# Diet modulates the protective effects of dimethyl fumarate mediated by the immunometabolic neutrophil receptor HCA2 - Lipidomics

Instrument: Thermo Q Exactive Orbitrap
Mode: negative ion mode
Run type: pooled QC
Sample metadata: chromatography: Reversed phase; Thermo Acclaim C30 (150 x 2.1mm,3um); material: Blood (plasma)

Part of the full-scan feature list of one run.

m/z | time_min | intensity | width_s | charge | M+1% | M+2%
2150.2944 | 16.81 | 4.4e4 | 7 | 1 | 101 | -
851.6641 | 16.81 | 4.1e4 | 14 | 1 | 57 | -
2082.3013 | 16.81 | 4.0e4 | 9 | 1 | 120 | -
1345.5591 | 16.81 | 3.7e4 | 14 | - | - | -
1742.3678 | 16.81 | 3.4e4 | 10 | 1 | 111 | -
1027.6063 | 16.81 | 3.3e4 | 12 | - | - | -
1481.5352 | 16.81 | 3.2e4 | 13 | 1 | 94 | -
862.6576 | 16.81 | 3.1e4 | 26 | - | - | -
708.6524 | 16.81 | 3.0e4 | 13 | - | - | -
1175.6681 | 16.81 | 2.9e4 | 16 | - | - | -
1077.6725 | 16.84 | 9.8e4 | 14 | 1 | 55 | -
985.6399 | 16.84 | 9.0e4 | 16 | 1 | 58 | 60
1257.5882 | 16.84 | 8.7e4 | 16 | 1 | 74 | 54
1485.5943 | 16.84 | 8.7e4 | 18 | 1 | 76 | -
1325.5750 | 16.84 | 8.0e4 | 16 | 1 | 61 | 52
876.6825 | 16.84 | 7.6e4 | 16 | 1 | 59 | -
1080.6435 | 16.84 | 7.0e4 | 14 | 1 | 55 | 28
682.6367 | 16.84 | 6.8e4 | 10 | 1 | 57 | -
1216.6182 | 16.84 | 6.5e4 | 16 | 1 | 67 | -
1420.5789 | 16.84 | 6.2e4 | 18 | 1 | 73 | -
1743.5300 | 16.84 | 5.1e4 | 17 | - | - | -
1556.5533 | 16.84 | 4.1e4 | 13 | 1 | 95 | -
1810.3574 | 16.84 | 3.8e4 | 8 | - | - | -
1674.3838 | 16.84 | 3.8e4 | 10 | 1 | 146 | 50
1597.5201 | 16.84 | 3.7e4 | 18 | 1 | 80 | 68
1311.6420 | 16.84 | 3.6e4 | 14 | - | - | -
582.8832 | 16.84 | 3.6e4 | 223 | - | - | -
1407.5788 | 16.84 | 3.4e4 | 9 | - | - | -
903.7206 | 16.84 | 3.2e4 | 16 | 1 | 68 | -
1329.5844 | 16.84 | 3.1e4 | 14 | - | - | -
1611.5409 | 16.84 | 3.1e4 | 7 | - | - | -
1209.5858 | 16.86 | 6.0e4 | 13 | 1 | 46 | -
1689.5577 | 16.86 | 5.1e4 | 16 | 1 | 72 | -
1529.5385 | 16.86 | 4.8e4 | 16 | 1 | 76 | 81
728.6423 | 16.86 | 3.5e4 | 9 | - | - | -
1475.5692 | 16.86 | 2.8e4 | 18 | - | - | -
648.3658 | 16.89 | 4.2e4 | 20 | - | - | -
1190.7705 | 16.89 | 3.5e4 | 19 | - | - | -
1013.6605 | 16.89 | 3.4e4 | 16 | - | - | -
1405.5966 | 16.91 | 6.6e4 | 16 | - | - | -
